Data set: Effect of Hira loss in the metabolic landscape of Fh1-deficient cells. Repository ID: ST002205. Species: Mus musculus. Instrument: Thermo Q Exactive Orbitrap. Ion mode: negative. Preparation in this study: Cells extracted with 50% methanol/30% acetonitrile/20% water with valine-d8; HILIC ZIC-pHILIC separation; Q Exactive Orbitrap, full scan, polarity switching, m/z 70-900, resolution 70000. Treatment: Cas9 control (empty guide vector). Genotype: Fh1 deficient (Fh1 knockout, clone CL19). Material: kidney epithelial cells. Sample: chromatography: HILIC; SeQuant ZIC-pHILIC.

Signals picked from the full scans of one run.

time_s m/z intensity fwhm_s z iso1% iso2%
646 232.925 1.4e5 21 - - -
646 178.816 1.3e5 36 - - -
646 127.040 1.1e5 51 - - -
646 423.032 9.6e4 41 - - -
646 132.868 8.5e4 16 - - -
646 168.059 7.4e4 7 - - -
646 258.922 7.3e4 20 - - -
646 180.813 7.1e4 16 - - -
646 140.920 7.0e4 7 - - -
647 474.148 4.3e5 10 1 26 -
647 341.110 2.8e5 21 1 15 -
647 305.997 2.6e5 9 - - -
647 383.974 1.9e5 8 - - -
647 71.014 1.6e5 34 - - -
647 396.167 8.5e4 32 - - -
647 224.791 7.8e4 10 - - -
647 174.955 7.8e4 19 - - -
647 99.022 6.6e4 10 - - -
648 78.959 4.0e5 6 - - -
648 160.062 3.6e5 14 - - -
648 154.012 8.2e4 7 - - -
648 251.004 7.0e4 16 - - -
648 412.074 6.9e4 15 - - -
649 88.040 7.1e5 20 - - -
649 115.004 4.6e5 13 - - -
649 133.027 1.1e5 9 - - -
649 266.741 1.0e5 29 - - -
651 76.970 3.5e5 71 - - -
651 404.106 2.0e5 16 - - -
651 94.993 9.4e4 44 - - -
652 272.055 1.2e5 9 - - -
652 132.026 1.2e5 7 - - -
652 171.020 8.5e4 24 - - -
652 141.056 7.5e4 20 - - -
653 511.126 9.3e4 13 - - -
654 154.028 1.7e5 28 - - -
654 444.200 1.0e5 24 - - -
654 239.130 6.8e4 28 - - -
655 159.030 3.1e5 58 - - -
655 489.144 2.6e5 25 1 23 -
655 449.108 1.0e5 14 - - -
655 164.083 8.2e4 8 - - -
656 245.063 5.3e5 20 1 23 -
656 343.092 4.0e5 8 1 13 -
656 349.121 2.8e5 21 - - -
656 187.025 1.5e5 31 - - -
656 196.073 1.2e5 9 - - -
657 280.036 4.6e5 20 - - -
657 200.070 1.9e5 22 - - -
657 548.193 1.6e5 14 - - -
659 365.126 1.2e5 16 - - -
659 142.917 6.7e4 29 - - -
660 122.985 8.6e5 23 - - -
660 152.012 6.9e5 22 - - -
660 226.049 3.5e5 23 - - -
660 296.039 2.8e5 12 - - -
660 242.081 1.1e5 12 - - -
661 168.043 7.0e5 23 - - -
661 225.065 7.0e5 20 - - -
661 382.551 4.0e5 12 2 26 -
661 131.035 3.9e5 423 - - -
661 111.009 2.6e5 56 - - -
661 283.106 2.4e5 17 - - -
661 427.126 2.3e5 15 - - -
661 154.037 2.1e5 37 - - -
661 766.109 1.7e5 12 - - -
661 138.980 9.9e4 29 - - -
661 576.214 9.7e4 15 - - -
661 180.952 8.7e4 16 - - -
661 167.035 7.8e4 14 - - -
661 229.060 6.6e4 12 - - -
662 217.083 9.4e5 9 1 10 -
662 112.041 5.9e5 6 - - -
662 228.065 4.6e5 23 - - -
662 95.962 1.2e5 15 - - -
662 181.015 1.2e5 10 - - -
662 240.144 1.1e5 37 - - -
662 176.818 8.2e4 30 - - -
662 98.974 7.6e4 14 - - -
663 104.035 7.7e5 25 - - -
663 173.009 7.0e5 9 - - -
663 278.001 9.9e4 9 - - -
663 110.000 6.9e4 9 - - -
664 218.013 3.2e5 9 - - -
664 74.025 2.2e5 19 - - -
666 125.900 2.3e5 49 - - -
666 211.062 1.1e5 37 - - -
666 199.002 7.6e4 6 - - -
667 247.094 9.6e5 13 1 10 -
667 164.036 2.5e5 38 - - -
667 245.104 1.2e5 52 - - -
667 239.112 1.0e5 63 - - -
668 217.072 1.5e5 60 - - -
668 215.093 1.4e5 47 - - -
668 170.102 1.2e5 23 - - -
668 144.030 6.6e4 15 - - -
669 329.125 4.2e5 50 1 19 -
669 243.028 4.1e5 7 - - -
669 78.919 3.0e5 7 - - -
669 224.024 2.1e5 8 - - -
669 370.082 2.0e5 9 - - -
669 369.122 1.8e5 13 - - -
669 177.041 1.7e5 30 - - -
669 418.173 1.7e5 16 - - -
669 185.057 1.7e5 8 - - -
669 92.022 1.2e5 86 - - -
669 564.169 1.2e5 7 - - -
669 460.168 1.1e5 5 - - -
669 183.083 1.1e5 34 - - -
669 216.060 8.8e4 17 - - -
669 194.083 8.6e4 10 - - -
670 349.162 7.6e5 13 1 19 -
670 242.052 6.5e5 15 - - -
670 325.126 4.4e5 10 - - -
670 284.099 3.4e5 15 - - -
670 167.997 3.4e5 8 - - -
670 417.189 2.8e5 15 - - -
670 280.104 2.7e5 10 - - -
670 179.047 2.6e5 6 - - -
670 321.088 2.3e5 31 - - -
670 725.253 1.7e5 7 - - -
670 298.115 1.6e5 18 - - -
670 545.190 1.5e5 7 - - -
670 156.031 1.4e5 8 - - -
670 238.128 1.2e5 35 - - -
670 191.057 1.2e5 54 - - -
670 573.211 1.2e5 8 - - -
670 107.050 1.1e5 30 - - -
670 174.077 1.1e5 16 - - -
670 473.240 9.6e4 8 - - -
670 214.049 9.6e4 7 - - -
670 136.044 9.4e4 9 - - -
670 315.109 8.4e4 17 - - -
670 162.041 8.3e4 24 - - -
670 331.073 7.6e4 12 - - -
670 258.099 7.1e4 17 - - -
671 222.062 8.2e5 10 - - -
671 260.981 7.9e5 15 - - -
671 258.983 7.8e5 16 - - -
671 282.034 7.4e5 9 - - -
671 360.012 7.4e5 10 - - -
671 174.947 6.8e5 10 - - -
671 269.090 6.0e5 9 - - -
671 304.062 5.7e5 19 - - -
671 547.170 5.6e5 6 1 23 -
671 445.084 4.1e5 8 - - -
671 363.099 3.8e5 9 - - -
671 555.156 3.7e5 6 - - -
671 265.149 3.7e5 51 - - -
671 362.123 3.1e5 10 - - -
671 278.982 3.0e5 10 - - -
671 221.013 2.7e5 12 - - -
671 288.084 2.0e5 9 - - -
671 274.105 2.0e5 8 - - -
671 188.093 1.7e5 12 - - -
671 91.778 1.5e5 7 - - -
671 124.008 1.5e5 10 - - -
671 242.104 1.3e5 22 - - -
671 546.174 1.2e5 6 - - -
671 444.087 1.2e5 6 - - -
671 390.145 1.2e5 9 - - -
671 386.183 1.2e5 21 - - -
671 284.031 1.1e5 7 - - -
671 172.062 1.1e5 24 - - -
671 549.059 8.8e4 7 - - -
671 252.136 7.4e4 15 - - -
671 334.126 7.0e4 9 - - -
673 438.985 2.3e5 13 - - -
673 225.062 2.2e5 6 - - -
673 205.053 2.2e5 9 - - -
673 125.025 2.1e5 15 - - -
673 244.120 1.8e5 34 - - -
673 487.101 1.7e5 8 - - -
673 239.023 1.5e5 18 - - -
673 239.078 1.3e5 10 - - -
673 401.077 1.2e5 6 - - -
673 554.159 1.2e5 6 - - -
673 226.109 1.2e5 27 - - -
673 110.985 1.2e5 5 - - -
673 224.093 1.1e5 35 - - -
673 317.001 1.0e5 5 - - -
673 273.157 9.9e4 7 - - -
673 230.974 9.7e4 8 - - -
673 131.046 9.7e4 17 - - -
673 299.016 9.5e4 14 - - -
673 375.017 7.0e4 6 - - -
673 358.152 6.7e4 16 - - -
674 87.009 9.7e5 14 - - -
674 351.071 7.5e5 8 1 14 -
674 212.963 4.0e5 8 - - -
674 166.015 4.0e5 9 - - -
674 80.917 3.9e5 12 - - -
674 122.025 3.2e5 43 - - -
674 300.050 2.6e5 10 - - -
674 201.038 2.2e5 8 - - -
674 157.015 1.8e5 10 - - -
674 354.994 1.8e5 8 - - -
674 93.019 9.1e4 57 - - -
674 181.018 8.0e4 5 - - -
674 158.046 7.9e4 25 - - -
674 185.093 7.6e4 31 - - -
674 418.190 7.2e4 5 - - -
675 193.036 4.7e5 16 - - -
675 352.998 3.6e5 9 - - -
675 253.050 1.7e5 8 - - -
675 88.988 1.7e5 25 - - -
675 291.084 1.2e5 6 - - -
675 135.030 1.1e5 23 - - -
675 311.169 1.0e5 15 - - -
675 234.914 1.0e5 8 - - -
675 308.099 7.5e4 10 - - -
676 326.962 3.5e5 10 - - -
676 478.092 2.0e5 10 - - -
676 356.993 1.2e5 9 - - -
676 261.984 7.7e4 10 - - -
676 301.094 6.8e4 17 - - -
676 159.078 6.6e4 6 - - -
677 183.975 5.7e5 9 - - -
677 346.057 3.1e5 17 - - -
677 259.986 9.2e4 13 - - -
677 342.136 9.1e4 10 - - -
677 202.073 9.0e4 17 - - -
677 325.185 7.3e4 31 - - -
677 148.044 6.9e4 7 - - -
677 79.956 6.7e4 13 - - -
678 86.025 1.5e5 88 - - -
678 171.041 1.2e5 15 - - -
678 132.868 7.4e4 28 - - -
678 301.130 7.2e4 47 - - -
679 271.105 5.9e5 10 1 5 -
679 191.998 1.9e5 9 - - -
679 120.013 1.9e5 9 - - -
679 225.077 1.3e5 44 - - -
681 99.009 8.1e5 10 1 8 -
681 139.002 7.7e4 7 - - -
681 319.028 7.0e4 7 - - -
681 204.052 6.8e4 19 - - -
682 133.014 5.3e5 37 - - -
682 323.029 4.2e5 14 - - -
682 235.954 1.8e5 9 - - -
682 107.934 1.2e5 83 - - -
682 174.955 7.6e4 12 - - -
683 129.092 9.3e5 27 - - -
683 134.047 4.4e5 28 - - -
683 85.029 3.7e5 59 - - -
683 80.965 3.5e5 59 - - -
683 558.066 1.8e5 12 - - -
683 198.955 1.7e5 41 - - -
683 117.025 1.2e5 9 - - -
683 126.905 1.0e5 48 - - -
683 102.038 8.2e4 57 - - -
683 180.813 7.3e4 27 - - -
683 411.091 6.6e4 7 - - -
684 251.004 2.2e5 8 - - -
684 74.025 1.9e5 131 - - -
684 208.935 1.5e5 9 - - -
684 103.040 1.1e5 19 - - -
684 412.075 6.9e4 5 - - -
684 93.009 6.8e4 14 - - -
685 163.025 3.3e5 8 - - -
685 274.105 2.7e5 7 - - -
686 172.025 4.9e5 17 - - -
686 342.957 4.6e5 7 - - -
686 103.004 3.6e5 12 - - -
686 85.029 3.3e5 102 - - -
686 402.924 3.0e5 7 - - -
686 325.945 2.0e5 6 - - -
686 328.981 2.0e5 6 - - -
686 326.943 9.7e4 7 - - -
686 409.016 9.4e4 5 - - -
686 185.057 8.8e4 6 - - -
686 327.109 6.7e4 5 - - -
688 228.958 6.5e5 7 - - -
688 209.013 4.6e5 21 - - -
688 420.934 2.4e5 7 - - -
688 317.029 1.9e5 6 - - -
688 313.045 1.6e5 8 - - -
688 218.013 1.4e5 7 - - -
688 247.968 1.1e5 6 - - -
688 446.092 1.0e5 5 - - -
688 248.966 9.0e4 5 - - -
688 407.124 8.5e4 6 - - -
688 371.039 8.1e4 6 - - -
688 294.051 7.5e4 7 - - -
688 408.108 7.3e4 5 - - -
689 398.956 5.5e5 6 - - -
689 268.917 2.8e5 9 - - -
689 341.005 1.5e5 8 - - -
689 79.956 8.4e4 15 - - -
689 266.968 7.7e4 7 - - -
689 384.913 7.4e4 8 - - -
689 88.048 7.0e4 9 - - -
690 380.028 1.1e5 8 - - -
690 354.061 9.5e4 7 - - -
690 326.935 7.3e4 8 - - -
691 80.965 3.8e5 8 - - -
691 309.006 3.5e5 8 - - -
691 628.058 3.5e5 12 - - -
691 789.142 1.0e5 10 - - -
691 219.165 8.5e4 20 - - -
692 192.018 6.2e5 8 - - -
692 151.521 3.0e5 8 - - -
692 684.053 2.3e5 6 1 25 -
692 151.007 1.4e5 9 - - -
692 421.065 1.3e5 7 - - -
692 710.050 1.2e5 7 - - -
692 120.981 1.2e5 8 - - -
692 817.113 1.1e5 6 - - -
692 517.114 9.7e4 7 - - -
692 201.017 8.5e4 10 - - -
692 158.926 6.8e4 5 - - -
693 315.013 5.8e5 9 1 9 -
693 232.011 2.0e5 10 - - -
693 421.117 1.2e5 9 - - -
693 288.007 1.1e5 8 - - -
693 393.096 8.1e4 8 - - -
693 168.981 7.2e4 23 - - -
695 344.977 1.5e5 8 - - -
696 205.036 7.5e4 29 - - -
697 446.092 9.3e4 15 - - -
697 322.045 7.8e4 7 - - -
697 258.922 7.6e4 28 - - -
698 154.062 8.9e4 19 - - -
698 215.093 8.4e4 15 - - -
698 396.958 7.4e4 6 - - -
698 224.763 7.1e4 16 - - -
698 318.980 6.8e4 5 - - -
699 260.089 7.1e5 7 1 12 -
699 200.987 7.0e5 9 1 8 -
699 233.078 5.3e5 8 - - -
699 206.997 3.3e5 8 - - -
699 160.025 8.2e4 9 - - -
700 224.791 8.1e4 13 - - -
700 273.062 6.7e4 14 - - -
701 199.970 5.6e5 10 - - -
701 563.080 9.2e4 5 - - -
701 585.003 9.0e4 8 - - -
701 640.144 6.9e4 7 - - -
703 83.266 4.1e5 10 - - -
703 268.740 1.9e5 43 - - -
703 384.967 1.5e5 12 - - -
703 667.127 1.1e5 5 - - -
703 347.040 9.5e4 8 - - -
703 544.149 8.1e4 7 - - -
703 196.904 7.6e4 12 - - -
703 377.024 7.5e4 6 - - -
703 503.059 7.2e4 8 - - -
703 402.978 7.2e4 9 - - -
704 78.958 3.1e5 10 - - -
704 272.884 2.9e5 10 - - -
704 355.042 2.7e5 8 - - -
704 78.956 1.3e5 12 - - -
704 206.047 1.2e5 12 - - -
704 192.912 8.4e4 13 - - -
704 216.088 8.4e4 15 - - -
704 432.985 7.6e4 8 - - -
704 220.793 7.1e4 29 - - -
704 244.119 6.6e4 12 - - -
705 103.999 8.8e5 260 - - -
705 80.965 3.6e5 10 - - -
705 154.948 2.6e5 12 - - -
705 235.954 2.4e5 10 - - -
705 343.068 2.0e5 80 - - -
705 326.125 1.7e5 14 - - -
705 201.041 1.4e5 17 - - -
705 330.862 1.3e5 10 - - -
705 132.030 1.3e5 13 - - -
705 176.818 1.0e5 14 - - -
705 222.792 9.5e4 31 - - -
705 310.130 9.0e4 6 - - -
705 245.104 8.7e4 13 - - -
705 270.099 7.6e4 13 - - -
706 254.883 6.5e5 12 - - -
706 252.885 6.4e5 13 - - -
706 116.929 5.9e5 12 - - -
706 133.014 4.8e5 14 - - -
706 246.074 4.5e5 5 - - -
706 80.917 4.4e5 6 - - -
706 78.919 4.1e5 15 - - -
706 195.906 3.1e5 13 - - -
706 306.990 2.8e5 12 - - -
706 312.973 2.4e5 14 - - -
706 232.925 2.2e5 6 - - -
706 201.077 2.2e5 15 - - -
706 173.958 1.8e5 13 - - -
706 88.988 1.7e5 16 - - -
706 155.002 1.1e5 17 - - -
706 174.955 1.1e5 12 - - -
706 245.068 1.0e5 27 - - -
706 411.091 9.1e4 10 - - -
706 412.075 8.5e4 10 - - -
706 142.917 8.2e4 15 - - -
706 80.012 7.6e4 19 - - -
706 141.056 7.1e4 7 - - -
706 117.929 6.9e4 8 - - -
706 257.067 6.6e4 14 - - -
706 140.920 6.6e4 17 - - -
707 252.925 5.1e5 3 - - -
707 234.914 2.9e5 5 - - -
707 231.028 2.5e5 8 - - -
